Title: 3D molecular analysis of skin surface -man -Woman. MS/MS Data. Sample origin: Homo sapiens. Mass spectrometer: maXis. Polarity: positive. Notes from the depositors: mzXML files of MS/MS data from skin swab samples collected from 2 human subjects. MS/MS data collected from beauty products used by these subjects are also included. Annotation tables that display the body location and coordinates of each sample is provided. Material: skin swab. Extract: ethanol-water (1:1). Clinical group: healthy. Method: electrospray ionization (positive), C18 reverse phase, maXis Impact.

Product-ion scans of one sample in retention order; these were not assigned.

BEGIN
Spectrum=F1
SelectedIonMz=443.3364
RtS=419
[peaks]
95.0470 <7.4>
125.9729 <6.7>
151.1469 <6.7>
171.8311 <8.3>
213.1197 <7.0>
221.1496 <7.2>
289.8699 <9.2>
305.1805 <6.7>
305.2153 <7.0>
308.2969 <7.4>
327.1729 <8.3>
337.1665 <9.2>
339.1539 <7.6>
351.6937 <9.6>
355.2899 <6.7>
366.9046 <6.7>
401.1696 <7.8>
422.3188 <8.1>
440.2487 <9.6>
441.3015 <7.2>
441.3346 <7.0>
443.3314 <100.0>
END

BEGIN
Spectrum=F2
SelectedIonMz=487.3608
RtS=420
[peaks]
119.0171 <3.8>
123.1167 <4.4>
132.9866 <5.4>
167.0926 <5.5>
232.1311 <5.0>
276.1598 <4.1>
293.1976 <3.9>
333.1989 <3.7>
371.7556 <3.6>
382.4034 <4.6>
389.8657 <4.0>
427.3122 <4.1>
438.8392 <3.8>
453.3207 <5.4>
453.7954 <4.3>
455.6587 <3.8>
457.2916 <5.6>
467.3012 <4.5>
468.3129 <4.0>
485.2789 <4.5>
485.3341 <4.7>
487.3596 <100.0>
END

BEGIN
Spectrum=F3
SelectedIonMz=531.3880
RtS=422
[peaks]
120.0880 <5.7>
207.8449 <4.4>
210.1151 <4.8>
228.1669 <5.3>
242.9130 <4.7>
249.2072 <5.6>
269.1371 <4.8>
271.9263 <4.3>
295.2020 <5.4>
318.1859 <5.3>
323.2437 <4.4>
323.3583 <4.4>
378.1732 <4.3>
456.2671 <4.8>
489.3442 <5.3>
497.3135 <8.5>
527.1097 <4.7>
528.3717 <5.8>
529.2991 <5.1>
529.3415 <8.7>
529.3823 <4.4>
531.3873 <100.0>
END

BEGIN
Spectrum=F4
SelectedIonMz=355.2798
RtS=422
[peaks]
112.1429 <6.8>
147.0161 <4.8>
173.9804 <5.4>
204.9967 <7.8>
234.2103 <6.6>
257.1210 <6.3>
257.9514 <4.4>
271.1158 <5.6>
283.1063 <6.5>
286.0914 <8.0>
309.2108 <8.1>
314.6701 <5.7>
323.2688 <8.6>
327.1848 <8.6>
330.1835 <5.3>
331.2950 <8.4>
333.2957 <6.8>
338.2906 <6.0>
340.3545 <30.9>
341.3716 <8.6>
353.2690 <6.9>
355.2836 <100.0>
END

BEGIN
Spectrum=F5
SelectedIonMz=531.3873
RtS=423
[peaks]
93.0649 <4.5>
137.0456 <3.9>
223.8641 <4.0>
247.2035 <3.7>
263.1303 <3.9>
283.1566 <4.1>
293.2356 <4.0>
310.9212 <4.0>
316.7603 <3.9>
347.1523 <3.7>
380.3672 <6.0>
402.2522 <5.1>
415.1805 <4.3>
415.2819 <4.0>
433.6933 <6.4>
454.3306 <5.0>
457.8416 <4.2>
468.4860 <3.8>
471.3250 <5.5>
483.6986 <4.0>
497.3232 <4.5>
531.3862 <100.0>
END

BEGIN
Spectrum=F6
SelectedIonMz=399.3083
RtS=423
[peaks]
165.1535 <5.2>
214.0688 <6.4>
225.2211 <5.8>
241.9679 <4.8>
245.9440 <5.1>
281.1807 <4.6>
333.7265 <5.7>
336.2000 <6.8>
338.3383 <3.8>
339.2505 <3.4>
340.1713 <4.7>
343.1882 <4.7>
353.2420 <4.8>
363.3120 <3.2>
364.1586 <4.6>
379.2346 <4.6>
395.7361 <3.2>
396.8058 <4.0>
397.2432 <11.1>
397.3095 <6.8>
397.7818 <4.4>
399.3068 <100.0>
END

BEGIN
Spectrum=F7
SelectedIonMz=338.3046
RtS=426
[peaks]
77.0414 <100.0>
122.0458 <100.0>
133.9825 <70.6>
139.8817 <86.3>
151.0935 <60.8>
225.1374 <96.1>
235.0975 <56.9>
236.9505 <49.0>
247.9612 <92.1>
251.2346 <88.2>
256.1834 <90.2>
263.2367 <90.2>
273.2144 <72.5>
280.2534 <80.4>
291.1736 <39.2>
292.2614 <49.0>
293.1774 <60.8>
322.2349 <82.3>
322.2853 <78.4>
330.2665 <76.5>
336.3092 <80.4>
338.3034 <72.5>
END

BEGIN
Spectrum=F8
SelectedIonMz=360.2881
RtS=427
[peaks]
75.0748 <19.5>
109.0991 <16.4>
139.1529 <16.8>
165.0946 <5.0>
226.9448 <15.6>
255.1650 <14.1>
261.0872 <11.1>
263.1592 <13.7>
281.2459 <100.0>
295.2053 <15.6>
322.3461 <15.6>
340.3613 <33.6>
341.3617 <14.1>
342.3220 <17.9>
342.3478 <13.7>
345.1635 <14.1>
356.0493 <17.9>
357.7112 <10.3>
358.3669 <13.0>
360.2917 <33.6>
END

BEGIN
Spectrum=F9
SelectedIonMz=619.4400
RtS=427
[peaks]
147.1127 <7.4>
212.1772 <7.2>
213.0769 <6.0>
235.2013 <6.1>
239.1740 <6.3>
277.2197 <6.4>
285.8793 <6.6>
297.2505 <7.7>
325.2009 <13.6>
365.1467 <6.6>
383.1889 <7.1>
390.8572 <7.2>
453.4188 <6.9>
465.0930 <6.1>
479.3571 <7.2>
495.7715 <6.8>
531.2947 <8.1>
548.8572 <7.1>
576.1495 <6.4>
598.4767 <6.9>
598.7007 <11.0>
619.4371 <100.0>
END

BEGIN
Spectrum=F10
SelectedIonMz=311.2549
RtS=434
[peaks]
98.8708 <12.4>
146.0258 <11.9>
151.0739 <12.9>
158.2017 <13.4>
163.0448 <10.6>
163.1439 <9.8>
194.9853 <7.5>
204.1425 <10.1>
216.1793 <8.8>
221.2036 <11.1>
223.1884 <8.5>
239.2415 <10.1>
263.7633 <12.1>
270.9948 <11.9>
285.8825 <9.8>
286.1046 <9.0>
292.9388 <10.1>
305.3518 <14.7>
309.1336 <10.1>
309.1720 <9.8>
309.2281 <12.4>
311.2563 <100.0>
END

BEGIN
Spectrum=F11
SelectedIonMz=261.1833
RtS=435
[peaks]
134.9588 <93.7>
199.0530 <87.5>
222.1904 <100.0>
233.0268 <52.0>
249.2604 <45.8>
259.0938 <87.5>
END

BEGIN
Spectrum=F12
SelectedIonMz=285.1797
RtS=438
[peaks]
85.8893 <100.0>
117.0861 <72.7>
133.0831 <72.7>
151.1130 <94.6>
203.1853 <83.7>
206.1952 <63.7>
227.2297 <81.9>
239.1800 <58.2>
240.1938 <61.8>
257.2166 <76.4>
END

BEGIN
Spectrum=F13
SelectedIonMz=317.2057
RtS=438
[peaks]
111.0746 <6.4>
142.8302 <11.2>
149.0621 <11.8>
150.0555 <10.2>
150.1335 <8.3>
154.8351 <9.3>
173.1124 <20.1>
198.0825 <13.4>
203.1768 <13.4>
219.1804 <4.8>
277.7533 <14.7>
283.0593 <13.1>
293.3137 <4.8>
293.3409 <6.4>
297.1782 <11.8>
306.9189 <17.2>
317.2043 <100.0>
END

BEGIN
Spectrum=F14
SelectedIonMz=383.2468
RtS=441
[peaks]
107.0527 <28.2>
107.0698 <100.0>
107.0818 <36.6>
108.0724 <26.7>
145.0965 <32.1>
167.1391 <28.2>
176.9331 <26.7>
181.0900 <33.6>
199.1429 <34.4>
267.1521 <28.2>
267.2692 <34.4>
273.1795 <30.5>
290.2402 <34.4>
299.1372 <32.1>
302.1223 <29.8>
303.2963 <30.5>
341.2033 <38.9>
341.7845 <38.2>
351.1798 <31.3>
364.3111 <28.2>
368.2642 <27.5>
381.2835 <55.0>
END

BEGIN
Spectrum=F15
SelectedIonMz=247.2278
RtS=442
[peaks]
77.9138 <5.2>
82.0052 <19.6>
107.0855 <17.4>
117.0902 <14.3>
135.0835 <17.0>
139.1175 <18.3>
163.1361 <17.0>
164.1418 <20.0>
175.1556 <13.9>
177.0150 <7.0>
177.0468 <21.7>
185.2191 <18.3>
212.1971 <15.2>
229.1808 <21.3>
229.2128 <100.0>
230.2215 <38.7>
231.2404 <27.8>
247.2248 <19.6>
END

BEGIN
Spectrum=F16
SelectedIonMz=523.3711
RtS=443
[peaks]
133.8488 <25.0>
141.1463 <18.6>
161.0962 <19.6>
189.1049 <28.4>
196.0819 <28.4>
264.2613 <21.1>
273.1776 <100.0>
274.1821 <17.7>
297.1865 <25.5>
347.1815 <19.6>
364.2835 <21.1>
367.0238 <16.7>
422.2667 <24.0>
426.2968 <17.7>
486.2052 <17.7>
505.3674 <20.1>
509.3350 <17.2>
509.3754 <23.5>
520.3407 <17.7>
521.2537 <22.1>
521.3406 <34.8>
523.3654 <73.0>
END

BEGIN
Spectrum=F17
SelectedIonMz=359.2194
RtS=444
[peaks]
105.0358 <16.3>
136.1243 <12.6>
163.0787 <21.5>
193.1553 <12.6>
217.9945 <15.9>
279.9269 <15.9>
285.1695 <13.0>
285.3308 <11.4>
301.2166 <20.3>
304.1982 <5.7>
312.1681 <15.4>
320.0772 <19.9>
336.1522 <11.8>
340.3655 <15.4>
356.4260 <17.5>
357.2823 <16.3>
359.2164 <100.0>
END

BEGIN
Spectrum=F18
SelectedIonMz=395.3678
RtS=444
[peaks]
94.1007 <15.9>
105.0643 <13.3>
107.0869 <28.9>
117.0644 <17.5>
123.1144 <14.0>
131.0861 <14.6>
133.1024 <23.7>
138.0935 <14.3>
145.0988 <41.9>
148.1257 <19.5>
159.1129 <24.0>
201.1588 <14.6>
213.1928 <14.9>
241.1971 <15.9>
253.1973 <14.3>
283.2365 <23.7>
303.1859 <14.3>
304.1841 <13.6>
319.2834 <14.3>
353.2900 <16.9>
393.2964 <30.8>
395.3688 <100.0>
END

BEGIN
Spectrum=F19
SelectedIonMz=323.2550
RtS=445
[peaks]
97.1014 <42.1>
135.0720 <40.2>
136.0778 <45.8>
146.9508 <34.6>
149.1376 <29.9>
165.1635 <19.6>
185.1487 <41.1>
191.0421 <40.2>
197.9648 <32.7>
212.8094 <37.4>
260.2032 <30.8>
280.8966 <23.4>
297.9883 <15.9>
301.8835 <38.3>
303.1782 <27.1>
303.2648 <38.3>
305.1638 <32.7>
316.3773 <31.8>
321.2380 <43.0>
323.2565 <100.0>
END

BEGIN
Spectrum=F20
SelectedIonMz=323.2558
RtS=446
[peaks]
84.0763 <24.7>
95.0839 <19.4>
135.0509 <25.3>
152.1174 <29.4>
155.1494 <20.0>
155.9736 <4.7>
202.0006 <20.0>
212.9861 <21.8>
237.1245 <20.0>
285.2696 <17.1>
285.8784 <25.3>
289.6802 <12.9>
296.1729 <17.7>
321.0992 <15.9>
321.1491 <24.7>
321.2311 <29.4>
323.2532 <100.0>
END

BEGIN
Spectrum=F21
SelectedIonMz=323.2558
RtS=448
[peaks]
137.0240 <100.0>
148.8990 <73.2>
165.0351 <14.6>
209.1891 <80.5>
217.8967 <78.1>
255.8894 <70.8>
304.3325 <29.3>
307.0922 <14.6>
321.2487 <85.4>
321.2736 <97.6>
END

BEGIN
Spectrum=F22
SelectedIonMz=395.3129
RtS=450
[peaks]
107.0936 <85.7>
123.1165 <44.3>
131.0859 <45.7>
145.1033 <45.7>
149.0280 <52.9>
160.2028 <52.9>
204.1819 <45.7>
224.0703 <51.4>
248.8201 <45.7>
250.0822 <54.3>
252.0645 <50.0>
265.7090 <51.4>
269.2180 <71.4>
271.2268 <61.5>
305.2502 <44.3>
315.2202 <45.7>
352.1867 <60.0>
352.3529 <100.0>
393.1416 <68.6>
393.2166 <72.9>
393.2910 <45.7>
393.3508 <48.6>
END

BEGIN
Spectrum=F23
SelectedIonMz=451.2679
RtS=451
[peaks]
124.0525 <35.0>
161.9458 <26.0>
227.1962 <38.2>
238.1678 <35.8>
243.2227 <48.8>
272.2506 <40.6>
291.2000 <32.5>
296.2519 <35.8>
336.2245 <43.1>
341.3129 <34.2>
346.3099 <26.8>
355.2921 <34.2>
369.2763 <43.9>
369.3030 <48.0>
387.1660 <28.5>
392.3095 <42.3>
409.3235 <27.6>
434.1853 <31.7>
449.2964 <60.2>
449.3268 <26.0>
449.3338 <30.9>
451.2639 <100.0>
END

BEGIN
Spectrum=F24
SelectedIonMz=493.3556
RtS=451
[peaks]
197.0861 <11.5>
202.1223 <10.6>
207.2164 <8.8>
227.0792 <6.7>
255.2343 <12.7>
278.1476 <8.8>
283.8428 <6.5>
305.2399 <9.8>
333.1549 <6.9>
354.0757 <7.5>
357.2512 <6.5>
364.9403 <7.9>
376.2818 <8.1>
381.1855 <8.1>
412.4867 <8.1>
413.3222 <100.0>
414.3323 <16.1>
415.3129 <6.9>
415.3441 <7.7>
424.3421 <7.3>
425.1378 <8.8>
491.3318 <16.5>
END

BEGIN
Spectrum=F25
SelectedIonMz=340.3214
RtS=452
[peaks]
81.9472 <30.2>
118.0826 <7.1>
140.9896 <3.3>
163.0744 <21.4>
165.1654 <23.1>
220.9155 <18.1>
241.1375 <22.0>
277.2115 <13.2>
278.2265 <18.1>
283.1788 <26.9>
297.1906 <10.4>
299.1909 <24.7>
300.1970 <19.8>
322.3112 <39.0>
323.2834 <21.4>
324.3057 <18.1>
335.6764 <9.9>
336.9283 <14.3>
338.1114 <51.1>
340.3176 <100.0>
END

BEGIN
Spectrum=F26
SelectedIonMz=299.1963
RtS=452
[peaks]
97.1069 <43.2>
98.0665 <49.5>
107.0913 <39.6>
108.0864 <40.5>
122.1118 <44.1>
131.9552 <32.4>
139.1100 <100.0>
168.1511 <39.6>
178.1628 <32.4>
201.1609 <31.5>
217.2037 <37.8>
219.2074 <72.1>
220.2075 <79.2>
222.0499 <40.5>
235.1909 <29.7>
239.2343 <45.1>
256.2586 <40.5>
257.1611 <31.5>
257.2451 <57.6>
283.2646 <73.9>
296.7995 <53.1>
297.2489 <50.5>
END

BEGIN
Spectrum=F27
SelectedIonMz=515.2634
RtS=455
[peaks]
75.9966 <6.8>
141.1578 <5.9>
177.1075 <6.5>
213.0502 <6.3>
221.1439 <5.0>
237.2227 <6.2>
239.1472 <5.0>
248.1487 <5.8>
265.2097 <6.2>
288.8003 <5.2>
305.2260 <5.0>
370.4093 <6.0>
388.2281 <5.2>
412.2995 <8.5>
431.4772 <5.8>
435.3728 <53.4>
436.3729 <12.4>
495.4023 <5.1>
511.7941 <5.8>
513.2907 <9.9>
513.3457 <9.2>
515.2614 <100.0>
END

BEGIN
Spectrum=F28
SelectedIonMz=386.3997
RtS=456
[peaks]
109.1009 <3.8>
118.8606 <3.3>
130.1328 <3.5>
139.1432 <3.8>
245.9088 <4.5>
249.8509 <3.6>
259.1925 <3.5>
269.1755 <4.1>
277.0300 <4.1>
279.2473 <3.9>
332.3814 <3.4>
350.3712 <5.7>
367.0383 <3.4>
368.3864 <25.2>
369.2891 <3.6>
369.3880 <14.2>
370.4068 <3.9>
374.3845 <5.4>
384.1984 <4.0>
384.3025 <3.5>
384.3782 <3.7>
386.3978 <100.0>
END

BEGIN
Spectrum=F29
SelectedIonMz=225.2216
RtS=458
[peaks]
95.0880 <63.6>
96.0921 <19.7>
109.0982 <100.0>
121.0714 <56.0>
125.1346 <59.1>
137.1293 <50.0>
142.9491 <18.2>
163.9380 <45.4>
200.9727 <66.7>
207.0993 <65.2>
208.1662 <40.9>
208.2093 <81.8>
208.9768 <63.6>
END

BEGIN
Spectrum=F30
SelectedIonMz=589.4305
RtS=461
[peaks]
128.0467 <7.4>
227.1839 <5.4>
232.1093 <5.5>
232.1609 <5.2>
236.1874 <5.7>
265.9197 <6.4>
283.2097 <5.7>
303.2264 <5.7>
345.2314 <6.7>
355.2973 <5.1>
388.3453 <5.5>
405.0578 <5.2>
411.3590 <14.4>
412.3697 <6.1>
429.3007 <5.7>
445.3036 <5.2>
554.7414 <5.8>
555.7216 <5.4>
571.2988 <6.8>
574.4716 <5.8>
586.0453 <6.5>
589.4263 <100.0>
END

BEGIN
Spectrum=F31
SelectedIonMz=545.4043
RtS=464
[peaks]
133.9642 <8.7>
217.1640 <11.9>
263.2338 <11.2>
287.1429 <8.7>
291.1977 <9.7>
307.1984 <11.4>
311.1391 <10.9>
314.2221 <12.4>
329.2044 <8.9>
425.3077 <11.7>
426.7373 <15.4>
449.3217 <11.9>
457.3991 <8.9>
465.3553 <13.6>
470.8069 <9.7>
503.3657 <8.7>
505.2743 <9.9>
513.9144 <8.9>
542.3535 <11.2>
543.2869 <9.9>
543.3506 <8.9>
545.4026 <100.0>
END

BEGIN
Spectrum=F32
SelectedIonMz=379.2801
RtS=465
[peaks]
160.9778 <15.7>
233.2247 <33.3>
285.1734 <38.0>
334.9424 <34.3>
335.1537 <44.4>
336.2222 <40.7>
337.1169 <36.1>
337.1571 <35.2>
338.2764 <37.0>
339.1665 <25.0>
339.2142 <25.9>
377.1641 <32.4>
377.1912 <28.7>
377.2337 <13.0>
377.2685 <38.0>
377.3071 <30.6>
379.2827 <100.0>
END

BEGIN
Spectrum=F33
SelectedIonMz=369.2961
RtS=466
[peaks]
133.1016 <3.2>
159.8659 <3.4>
161.1317 <3.7>
227.2508 <3.4>
231.0410 <2.9>
241.0151 <3.2>
243.1023 <2.9>
243.2078 <3.4>
255.0697 <3.2>
269.1273 <3.1>
279.0653 <3.0>
315.8681 <3.6>
323.3368 <3.5>
327.2372 <3.4>
347.7309 <3.1>
348.3175 <4.2>
349.2133 <3.8>
351.8741 <3.5>
356.1958 <4.0>
364.8766 <4.3>
367.1361 <3.8>
369.2956 <100.0>
END

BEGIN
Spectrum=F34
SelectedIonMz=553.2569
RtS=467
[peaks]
107.0862 <21.9>
248.0898 <14.1>
249.1443 <16.4>
254.9457 <18.0>
255.9478 <14.5>
294.2486 <16.4>
299.1925 <13.7>
300.2159 <12.9>
303.2306 <16.4>
349.2729 <15.6>
395.3718 <12.5>
504.3213 <13.7>
515.9283 <13.3>
517.9601 <25.4>
529.7039 <15.6>
535.3487 <14.8>
539.9130 <12.9>
550.3736 <23.0>
551.3444 <19.9>
551.3565 <16.4>
551.4154 <13.3>
553.2590 <100.0>
END

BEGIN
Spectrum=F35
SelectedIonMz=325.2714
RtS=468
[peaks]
111.0661 <5.1>
121.1020 <7.3>
123.1100 <5.3>
140.9854 <5.0>
147.1148 <6.2>
163.1488 <8.3>
165.1250 <4.8>
173.1358 <6.4>
177.1633 <5.0>
186.1140 <7.0>
219.2127 <13.4>
223.9232 <5.1>
228.7741 <6.1>
232.0067 <5.9>
237.2258 <8.5>
261.2187 <5.7>
285.2801 <7.8>
293.7054 <5.9>
311.2962 <5.9>
316.3275 <8.9>
323.2436 <8.1>
325.2712 <100.0>
END

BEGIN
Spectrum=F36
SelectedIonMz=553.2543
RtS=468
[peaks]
133.0439 <31.6>
212.1362 <23.2>
250.1722 <20.6>
298.3422 <20.6>
305.0141 <23.2>
324.2961 <32.3>
343.1284 <21.3>
358.0759 <22.6>
371.2144 <25.2>
426.7773 <28.4>
450.2829 <29.7>
458.8676 <23.2>
479.0207 <27.1>
517.3343 <27.7>
520.5035 <22.6>
542.3010 <27.7>
546.6248 <29.0>
550.3773 <24.5>
551.1807 <39.4>
551.3252 <20.6>
551.3770 <26.4>
553.2572 <100.0>
END

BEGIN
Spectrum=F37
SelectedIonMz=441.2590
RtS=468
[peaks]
147.1172 <11.1>
215.1764 <11.4>
251.2437 <10.5>
271.2050 <13.5>
299.6948 <9.3>
301.2473 <12.0>
307.2010 <12.0>
339.2901 <9.3>
368.7795 <10.2>
371.1793 <9.0>
371.2114 <18.0>
371.7707 <15.6>
372.2254 <8.7>
373.2189 <23.1>
382.1463 <15.0>
399.1556 <10.5>
408.2856 <9.6>
421.3383 <10.8>
423.3180 <11.7>
425.3147 <10.2>
426.2963 <11.4>
441.2569 <100.0>
END

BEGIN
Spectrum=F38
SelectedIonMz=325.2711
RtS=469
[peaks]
86.8770 <16.3>
91.0671 <7.7>
97.0621 <12.1>
121.0997 <11.2>
123.0812 <12.1>
123.1159 <18.6>
124.1146 <9.5>
124.9586 <12.6>
151.1416 <13.0>
177.1632 <7.7>
181.8646 <9.1>
187.1254 <9.8>
191.1794 <9.8>
220.2096 <8.1>
237.2153 <11.4>
251.2499 <12.6>
255.0151 <10.0>
263.2394 <9.8>
263.7111 <8.8>
267.2622 <8.4>
307.2647 <8.4>
325.2700 <100.0>
END

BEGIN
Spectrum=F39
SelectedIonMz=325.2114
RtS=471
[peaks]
95.0839 <5.1>
105.8450 <6.1>
125.1344 <7.6>
147.1171 <7.3>
149.1301 <10.2>
161.1398 <10.4>
164.1876 <7.1>
180.1614 <6.7>
190.9373 <11.2>
195.1378 <6.5>
221.2031 <11.0>
222.2315 <10.8>
223.1730 <6.9>
229.1142 <6.5>
237.2104 <6.5>
246.2554 <6.3>
251.2246 <7.6>
265.1577 <6.3>
279.2311 <8.2>
291.2646 <8.0>
307.2601 <7.5>
325.2082 <100.0>
END

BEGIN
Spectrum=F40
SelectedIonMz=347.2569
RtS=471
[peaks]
119.0256 <3.3>
127.9420 <9.3>
152.9262 <7.8>
200.8115 <8.3>
223.8604 <3.8>
236.8304 <1.1>
263.1101 <10.2>
275.9677 <6.5>
299.1848 <1.1>
303.2194 <2.4>
304.2233 <8.3>
319.2972 <5.3>
325.0992 <5.3>
325.2104 <3.4>
333.1767 <5.6>
343.0175 <6.2>
345.1626 <5.3>
345.2381 <17.8>
347.2534 <100.0>
END

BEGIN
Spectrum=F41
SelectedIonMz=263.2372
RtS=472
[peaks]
95.0833 <64.0>
133.0990 <40.0>
166.1650 <56.0>
170.1293 <9.0>
171.1016 <52.0>
207.0933 <49.0>
217.1897 <30.0>
240.0793 <40.0>
245.2291 <39.0>
246.1120 <33.0>
261.0128 <35.0>
261.1153 <78.0>
263.2332 <100.0>
END

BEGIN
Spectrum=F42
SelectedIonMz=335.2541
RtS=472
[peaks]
91.8914 <7.9>
131.9877 <13.3>
149.0208 <15.0>
185.1676 <10.4>
216.8438 <12.1>
225.0414 <20.4>
236.1144 <13.7>
279.1512 <11.2>
287.7563 <16.2>
295.2184 <9.2>
300.3049 <18.8>
305.6679 <16.2>
310.7380 <22.1>
313.0932 <13.3>
325.1963 <11.2>
331.2505 <21.3>
335.2581 <100.0>
END

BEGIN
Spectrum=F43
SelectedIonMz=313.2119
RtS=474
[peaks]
115.1107 <11.2>
126.0981 <13.3>
135.0395 <9.6>
135.1204 <10.9>
157.1267 <15.5>
189.7840 <12.3>
225.2175 <10.1>
238.1126 <11.5>
239.2340 <11.7>
249.2411 <7.2>
252.2430 <11.2>
257.2800 <4.3>
266.0889 <10.1>
268.1382 <9.6>
270.2511 <9.9>
275.2012 <12.0>
279.2675 <14.4>
310.7134 <13.1>
311.1552 <12.8>
313.2107 <100.0>
END

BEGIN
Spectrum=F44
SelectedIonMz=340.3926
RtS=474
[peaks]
105.0357 <17.5>
122.1049 <14.0>
157.1317 <15.3>
166.1547 <3.1>
192.9476 <4.4>
251.9571 <17.5>
279.1710 <17.0>
301.2188 <12.2>
301.2472 <16.6>
337.0974 <16.2>
338.1114 <28.4>
338.2751 <10.0>
340.3905 <100.0>
END

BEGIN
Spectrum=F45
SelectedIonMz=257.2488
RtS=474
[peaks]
75.9238 <96.3>
93.0685 <72.2>
109.1072 <85.2>
125.0921 <74.1>
131.0996 <87.0>
157.1168 <88.8>
163.1538 <79.6>
167.1414 <100.0>
180.9826 <57.4>
237.2154 <77.8>
END

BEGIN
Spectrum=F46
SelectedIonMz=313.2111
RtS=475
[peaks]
104.0366 <25.9>
105.0522 <65.5>
123.1520 <72.4>
138.1630 <82.8>
150.0974 <69.0>
151.1699 <27.6>
189.8881 <29.3>
193.1939 <63.8>
199.2136 <77.6>
219.8910 <55.2>
221.2746 <44.8>
225.2722 <84.5>
225.8492 <22.4>
226.2712 <53.4>
231.2508 <46.6>
237.2495 <63.8>
237.7649 <13.8>
295.1898 <53.4>
311.2333 <100.0>
311.3598 <67.2>
END

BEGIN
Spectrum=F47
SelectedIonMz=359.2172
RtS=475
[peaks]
111.1047 <93.1>
163.1153 <72.4>
171.8554 <56.9>
280.0136 <51.7>
287.2561 <55.2>
293.3186 <100.0>
295.0632 <60.3>
295.3232 <91.4>
311.3457 <46.5>
341.3684 <70.7>
342.3695 <74.1>
357.3248 <56.9>
END

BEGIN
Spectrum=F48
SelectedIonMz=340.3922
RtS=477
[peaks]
125.1686 <19.7>
153.1920 <50.7>
163.1492 <71.8>
171.2095 <56.3>
206.8163 <77.4>
209.9631 <25.3>
276.8715 <62.0>
279.3418 <50.7>
283.0607 <26.8>
295.9760 <62.0>
300.0450 <52.1>
301.3511 <84.5>
303.0977 <40.8>
312.3730 <22.5>
315.3144 <39.4>
332.3586 <47.9>
337.7919 <73.2>
338.2491 <100.0>
338.3190 <22.5>
END

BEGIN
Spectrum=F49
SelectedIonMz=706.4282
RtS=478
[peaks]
163.1439 <18.9>
209.9934 <16.3>
227.0002 <26.3>
347.3055 <16.7>
347.3350 <18.2>
348.3369 <15.9>
359.3044 <17.8>
365.2126 <33.3>
366.2166 <40.4>
367.2260 <17.8>
450.3901 <19.6>
465.4260 <17.8>
468.4154 <15.9>
495.2766 <17.0>
553.4631 <16.7>
644.5345 <15.9>
671.7672 <15.9>
672.5786 <100.0>
673.0789 <93.0>
673.5831 <25.6>
704.6382 <20.4>
704.7114 <25.2>
END

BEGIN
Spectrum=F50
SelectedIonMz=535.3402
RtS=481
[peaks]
113.0910 <10.1>
127.0723 <11.1>
185.1324 <14.4>
263.1394 <11.9>
280.2396 <10.6>
371.2336 <9.9>
404.7621 <11.4>
419.0331 <15.4>
462.8669 <11.9>
467.3267 <10.1>
468.3901 <14.4>
475.3035 <10.4>
475.3304 <10.9>
493.3430 <11.6>
495.4115 <12.1>
497.2792 <25.2>
497.8333 <12.4>
501.3879 <9.9>
518.4983 <10.6>
532.3377 <17.9>
533.3538 <13.4>
535.3392 <100.0>
END

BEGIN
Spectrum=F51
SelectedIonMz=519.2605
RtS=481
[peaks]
77.0133 <12.4>
197.1142 <9.5>
199.1425 <9.7>
223.1227 <12.2>
239.1273 <10.9>
251.0550 <10.2>
266.1441 <10.4>
283.2717 <12.9>
322.1990 <10.2>
323.9269 <10.2>
329.2648 <10.2>
346.2212 <11.2>
393.2091 <9.2>
443.2110 <11.9>
445.7035 <9.9>
449.1516 <9.2>
455.0085 <10.7>
494.2692 <9.5>
504.9283 <9.7>
516.3697 <20.9>
517.3896 <10.9>
519.2620 <100.0>
END

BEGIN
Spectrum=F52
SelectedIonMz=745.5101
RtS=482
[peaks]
157.0970 <66.7>
167.1081 <53.0>
217.1460 <65.2>
221.1206 <53.0>
221.1768 <68.2>
249.1472 <63.7>
268.1288 <59.1>
268.3211 <68.2>
306.1417 <59.1>
339.2281 <57.6>
351.2804 <100.0>
397.0670 <50.0>
415.2408 <71.3>
446.3177 <54.6>
463.2507 <63.7>
465.2513 <54.6>
533.3514 <54.6>
535.3436 <56.1>
535.4357 <60.6>
584.8801 <87.9>
607.3708 <62.1>
707.9321 <86.4>
END

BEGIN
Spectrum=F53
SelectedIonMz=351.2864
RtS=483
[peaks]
105.0909 <18.7>
109.1053 <20.1>
131.0884 <20.6>
215.0686 <14.5>
217.0140 <2.8>
291.2922 <10.7>
295.2735 <21.5>
313.2851 <9.8>
318.2423 <18.2>
331.2922 <22.0>
331.9686 <7.9>
332.1572 <7.0>
349.1796 <14.0>
349.2629 <35.5>
349.2845 <18.7>
351.2878 <100.0>
END

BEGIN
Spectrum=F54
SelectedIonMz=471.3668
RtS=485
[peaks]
122.0257 <12.1>
143.0774 <10.5>
272.2013 <9.7>
303.2714 <18.6>
321.3348 <17.0>
336.9182 <19.8>
375.2516 <7.3>
379.0164 <12.1>
400.3212 <19.8>
403.3255 <13.4>
407.2885 <16.6>
411.7675 <13.0>
419.2284 <13.8>
468.3036 <18.6>
469.3207 <13.8>
469.3772 <10.9>
469.5665 <12.5>
471.3639 <100.0>
END

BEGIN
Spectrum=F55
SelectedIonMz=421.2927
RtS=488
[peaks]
134.1207 <18.9>
135.9455 <20.3>
145.9488 <22.9>
151.0127 <20.7>
159.1091 <21.1>
273.2405 <18.5>
279.2346 <15.9>
290.1791 <26.4>
295.2358 <14.1>
295.8654 <16.7>
299.1991 <14.1>
321.1605 <23.8>
361.2318 <23.4>
383.3265 <15.0>
385.3204 <18.9>
404.3022 <14.1>
405.3033 <15.0>
418.0847 <15.9>
418.3289 <18.5>
419.2956 <32.2>
419.3268 <26.4>
421.2895 <100.0>
END

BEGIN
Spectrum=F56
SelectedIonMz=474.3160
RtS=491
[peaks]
146.0688 <24.8>
161.1338 <18.6>
180.0572 <19.5>
225.9588 <21.9>
249.0713 <18.6>
262.1199 <20.5>
294.8900 <25.7>
313.2726 <22.9>
315.2697 <19.5>
319.8985 <19.5>
321.2170 <19.0>
362.1831 <21.4>
419.0979 <27.1>
419.2384 <33.3>
437.3263 <18.1>
453.8414 <18.6>
461.2407 <19.0>
461.4459 <28.1>
471.3254 <19.5>
471.3414 <22.9>
472.3814 <19.5>
474.3164 <100.0>
END

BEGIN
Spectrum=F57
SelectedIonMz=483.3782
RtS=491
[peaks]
181.0815 <8.7>
233.0779 <9.4>
242.2148 <9.8>
294.2102 <9.1>
321.2099 <11.3>
323.0317 <12.0>
347.8264 <10.2>
356.1948 <7.8>
356.2775 <8.5>
373.2290 <14.4>
374.2350 <9.1>
383.3146 <8.1>
405.7595 <10.5>
436.7937 <9.8>
441.2978 <10.0>
452.3077 <8.3>
455.9554 <10.5>
467.4038 <9.1>
469.3292 <9.4>
480.4283 <9.1>
481.3607 <47.3>
483.3750 <100.0>
END

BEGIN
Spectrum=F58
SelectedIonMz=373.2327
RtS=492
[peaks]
109.1033 <7.5>
144.9073 <4.8>
174.0987 <7.0>
226.2319 <5.9>
243.1955 <6.4>
266.2617 <6.5>
267.2662 <8.0>
295.2522 <9.4>
301.2107 <12.9>
303.1025 <5.0>
316.9800 <7.5>
318.1966 <5.9>
350.2446 <4.3>
370.3530 <15.9>
370.6978 <3.8>
371.2614 <6.5>
371.3605 <13.0>
371.7102 <6.5>
373.2333 <100.0>
END

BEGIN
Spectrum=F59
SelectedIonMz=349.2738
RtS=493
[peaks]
92.0460 <10.0>
99.0765 <7.2>
99.1042 <7.1>
111.1163 <7.1>
135.1736 <5.8>
173.9275 <3.5>
203.0090 <4.3>
236.1235 <9.8>
243.9776 <6.8>
307.2636 <5.5>
308.9231 <4.3>
331.7251 <6.8>
342.1850 <5.4>
346.2766 <4.0>
347.1624 <4.3>
347.2217 <4.9>
347.2557 <6.4>
349.2686 <100.0>
END

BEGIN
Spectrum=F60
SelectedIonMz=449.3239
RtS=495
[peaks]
181.0549 <8.6>
242.9218 <9.9>
276.0372 <7.1>
302.9215 <6.9>
309.1191 <8.1>
316.9331 <10.9>
323.2216 <10.1>
331.2903 <5.4>
350.2734 <5.6>
359.9236 <7.3>
369.3109 <9.4>
381.3010 <8.8>
382.8001 <7.5>
384.2150 <6.9>
403.0659 <8.1>
403.3417 <9.2>
410.4561 <7.7>
431.3162 <10.1>
445.9304 <5.1>
447.3354 <9.0>
447.3690 <9.4>
449.3245 <100.0>
END
